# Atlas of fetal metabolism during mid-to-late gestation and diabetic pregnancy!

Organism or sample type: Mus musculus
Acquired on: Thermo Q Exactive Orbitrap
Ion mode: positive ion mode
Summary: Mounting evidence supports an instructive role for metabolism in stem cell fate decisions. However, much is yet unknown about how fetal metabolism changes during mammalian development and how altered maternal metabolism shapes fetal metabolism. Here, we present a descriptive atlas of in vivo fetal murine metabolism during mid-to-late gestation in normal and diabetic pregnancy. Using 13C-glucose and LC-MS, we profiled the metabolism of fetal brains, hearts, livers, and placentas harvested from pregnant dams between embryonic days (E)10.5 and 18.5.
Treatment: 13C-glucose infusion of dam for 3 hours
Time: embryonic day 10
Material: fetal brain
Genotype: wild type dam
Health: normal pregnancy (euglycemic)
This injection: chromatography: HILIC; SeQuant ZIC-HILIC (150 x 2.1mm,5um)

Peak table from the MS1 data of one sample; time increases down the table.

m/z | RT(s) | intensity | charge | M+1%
167.154 | 11 | 2.5e4 | - | -
212.131 | 21 | 3.8e4 | - | -
212.124 | 21 | 1.7e4 | - | -
182.048 | 25 | 4.3e3 | - | -
181.122 | 28 | 3.6e3 | - | -
229.126 | 32 | 4.7e3 | - | -
319.166 | 32 | 4.2e3 | - | -
194.129 | 32 | 4.0e3 | - | -
460.034 | 32 | 3.9e3 | - | -
210.185 | 32 | 3.9e3 | - | -
190.116 | 35 | 3.4e3 | - | -
212.011 | 38 | 5.6e4 | - | -
229.199 | 38 | 4.5e3 | - | -
278.083 | 42 | 4.6e3 | - | -
157.170 | 45 | 4.8e4 | 1 | 10
212.069 | 45 | 1.3e4 | - | -
212.075 | 45 | 1.1e4 | - | -
405.222 | 45 | 5.1e3 | - | -
279.093 | 45 | 4.5e3 | - | -
242.175 | 45 | 4.2e3 | - | -
199.096 | 45 | 4.1e3 | - | -
268.103 | 45 | 3.7e3 | - | -
212.173 | 52 | 2.6e4 | - | -
118.052 | 52 | 6.1e3 | - | -
213.016 | 52 | 4.5e3 | - | -
239.128 | 52 | 4.3e3 | - | -
254.149 | 55 | 4.9e3 | - | -
104.074 | 55 | 4.6e3 | - | -
426.163 | 55 | 4.1e3 | - | -
212.125 | 59 | 3.5e4 | - | -
280.154 | 59 | 4.1e3 | - | -
174.149 | 59 | 3.8e3 | - | -
212.063 | 62 | 5.1e4 | 1 | 11
212.055 | 62 | 2.6e4 | - | -
335.157 | 62 | 6.6e3 | - | -
240.135 | 62 | 4.1e3 | - | -
147.076 | 62 | 4.1e3 | - | -
244.226 | 66 | 5.5e3 | - | -
173.136 | 66 | 4.3e3 | - | -
104.067 | 66 | 4.3e3 | - | -
262.124 | 69 | 5.6e3 | - | -
370.185 | 69 | 5.2e3 | - | -
207.134 | 69 | 4.9e3 | - | -
452.393 | 69 | 4.4e3 | - | -
265.165 | 69 | 4.4e3 | - | -
319.166 | 69 | 4.2e3 | - | -
227.163 | 69 | 4.0e3 | - | -
243.137 | 72 | 1.0e4 | - | -
205.118 | 72 | 4.8e3 | - | -
355.368 | 88 | 2.4e5 | - | -
509.278 | 88 | 2.2e5 | - | -
716.521 | 88 | 2.2e5 | - | -
900.563 | 91 | 2.5e5 | - | -
296.294 | 91 | 2.4e5 | - | -
85.396 | 91 | 2.3e5 | - | -
341.304 | 91 | 2.3e5 | - | -
526.430 | 91 | 2.3e5 | - | -
89.842 | 91 | 1.5e5 | - | -
403.341 | 94 | 2.2e5 | - | -
254.248 | 94 | 2.0e5 | - | -
114.091 | 94 | 2.0e5 | - | -
145.121 | 96 | 2.5e5 | - | -
70.820 | 96 | 2.2e5 | - | -
320.256 | 96 | 2.0e5 | - | -
87.399 | 96 | 1.9e5 | - | -
157.085 | 99 | 1.4e5 | - | -
149.023 | 102 | 2.2e5 | - | -
141.137 | 102 | 1.8e5 | - | -
214.180 | 105 | 2.4e5 | - | -
718.573 | 105 | 2.1e5 | - | -
266.196 | 105 | 2.1e5 | - | -
169.122 | 105 | 1.8e5 | - | -
262.165 | 108 | 2.5e5 | - | -
115.075 | 108 | 1.6e5 | - | -
199.132 | 111 | 2.2e5 | - | -
199.180 | 111 | 1.9e5 | - | -
225.112 | 111 | 1.9e5 | - | -
221.164 | 114 | 2.4e5 | - | -
450.175 | 114 | 2.4e5 | - | -
182.154 | 114 | 2.2e5 | - | -
314.324 | 114 | 1.8e5 | - | -
230.175 | 117 | 1.9e5 | - | -
171.101 | 120 | 2.0e5 | - | -
198.149 | 120 | 1.9e5 | - | -
210.148 | 120 | 1.5e5 | - | -
285.133 | 120 | 1.5e5 | - | -
229.154 | 122 | 2.4e5 | - | -
124.087 | 122 | 2.2e5 | - | -
179.063 | 122 | 2.2e5 | - | -
186.112 | 122 | 2.1e5 | - | -
204.123 | 125 | 1.6e5 | - | -
172.116 | 125 | 1.6e5 | - | -
302.245 | 128 | 2.4e5 | - | -
137.081 | 128 | 1.5e5 | - | -
378.348 | 128 | 7.2e4 | - | -
151.096 | 131 | 1.8e5 | - | -
168.123 | 131 | 1.6e5 | - | -
194.117 | 131 | 1.2e5 | - | -
162.112 | 131 | 9.3e4 | - | -
173.128 | 135 | 1.9e5 | - | -
152.070 | 135 | 1.1e5 | - | -
125.071 | 135 | 9.8e4 | - | -
242.284 | 135 | 8.8e4 | - | -
156.102 | 137 | 1.6e5 | - | -
100.076 | 137 | 9.2e4 | - | -
204.069 | 137 | 6.3e4 | - | -
143.081 | 137 | 4.1e4 | - | -
192.069 | 141 | 2.5e5 | - | -
272.294 | 141 | 1.5e5 | - | -
739.606 | 141 | 8.4e4 | - | -
303.113 | 141 | 5.4e4 | - | -
187.096 | 141 | 4.9e4 | - | -
194.076 | 141 | 4.1e4 | - | -
120.056 | 144 | 2.3e5 | - | -
400.243 | 144 | 1.1e5 | - | -
218.175 | 144 | 9.6e4 | - | -
132.102 | 144 | 6.2e4 | - | -
189.131 | 144 | 5.8e4 | - | -
332.331 | 144 | 5.3e4 | - | -
261.126 | 144 | 4.6e4 | - | -
234.133 | 147 | 9.6e4 | - | -
245.099 | 147 | 8.4e4 | - | -
301.107 | 147 | 8.2e4 | - | -
402.357 | 147 | 5.6e4 | - | -
212.104 | 147 | 4.7e4 | - | -
174.022 | 147 | 4.4e4 | - | -
131.070 | 147 | 3.6e4 | - | -
296.098 | 150 | 1.0e5 | - | -
284.331 | 150 | 8.2e4 | - | -
136.021 | 150 | 5.3e4 | - | -
194.138 | 150 | 3.8e4 | - | -
200.128 | 150 | 3.1e4 | - | -
193.107 | 150 | 3.1e4 | - | -
155.070 | 150 | 2.8e4 | - | -
160.097 | 153 | 9.9e4 | - | -
212.083 | 153 | 6.3e4 | - | -
161.092 | 153 | 4.9e4 | - | -
404.327 | 153 | 4.0e4 | - | -
207.124 | 153 | 4.0e4 | - | -
256.059 | 153 | 2.8e4 | - | -
130.086 | 156 | 1.7e5 | - | -
172.097 | 156 | 1.1e5 | - | -
210.134 | 156 | 7.2e4 | - | -
233.914 | 156 | 6.9e4 | - | -
155.081 | 156 | 6.3e4 | - | -
235.913 | 156 | 6.2e4 | - | -
213.094 | 156 | 5.1e4 | - | -
236.072 | 156 | 4.1e4 | - | -
112.076 | 156 | 3.0e4 | - | -
148.097 | 156 | 2.5e4 | - | -
304.299 | 159 | 6.4e4 | - | -
380.086 | 159 | 6.2e4 | - | -
120.066 | 159 | 5.7e4 | - | -
261.120 | 159 | 5.2e4 | - | -
97.040 | 159 | 5.0e4 | - | -
170.092 | 159 | 4.8e4 | - | -
176.128 | 159 | 4.3e4 | - | -
188.092 | 159 | 4.2e4 | - | -
150.058 | 159 | 3.9e4 | - | -
154.050 | 159 | 3.9e4 | - | -
102.055 | 159 | 3.8e4 | - | -
189.113 | 159 | 3.4e4 | - | -
244.154 | 162 | 5.8e4 | - | -
250.093 | 162 | 3.4e4 | - | -
197.057 | 162 | 2.6e4 | - | -
583.253 | 162 | 2.1e4 | - | -
592.384 | 162 | 1.9e4 | - | -
212.059 | 166 | 8.4e4 | - | -
148.043 | 166 | 4.6e4 | - | -
147.076 | 166 | 4.6e4 | - | -
146.072 | 166 | 3.6e4 | - | -
128.954 | 166 | 2.3e4 | - | -
210.079 | 166 | 1.7e4 | - | -
286.023 | 166 | 1.7e4 | - | -
225.123 | 166 | 1.6e4 | - | -
318.153 | 166 | 1.6e4 | - | -
162.149 | 169 | 2.0e5 | - | -
309.326 | 169 | 1.6e5 | 1 | 24
262.024 | 169 | 1.1e5 | - | -
175.050 | 169 | 1.1e5 | - | -
209.069 | 169 | 3.8e4 | - | -
138.055 | 169 | 3.4e4 | - | -
291.191 | 169 | 1.8e4 | - | -
123.019 | 169 | 1.7e4 | - | -
212.033 | 169 | 1.5e4 | - | -
146.027 | 172 | 1.5e5 | - | -
211.144 | 172 | 2.8e4 | - | -
256.299 | 172 | 2.4e4 | - | -
252.109 | 172 | 2.4e4 | - | -
196.118 | 172 | 2.4e4 | - | -
141.113 | 172 | 2.0e4 | - | -
148.133 | 175 | 1.6e5 | - | -
212.063 | 175 | 1.1e5 | - | -
212.011 | 175 | 8.4e4 | - | -
148.034 | 175 | 4.4e4 | - | -
232.114 | 175 | 3.4e4 | - | -
232.062 | 175 | 3.0e4 | - | -
234.122 | 175 | 1.9e4 | - | -
85.028 | 175 | 1.8e4 | - | -
124.039 | 178 | 6.4e4 | - | -
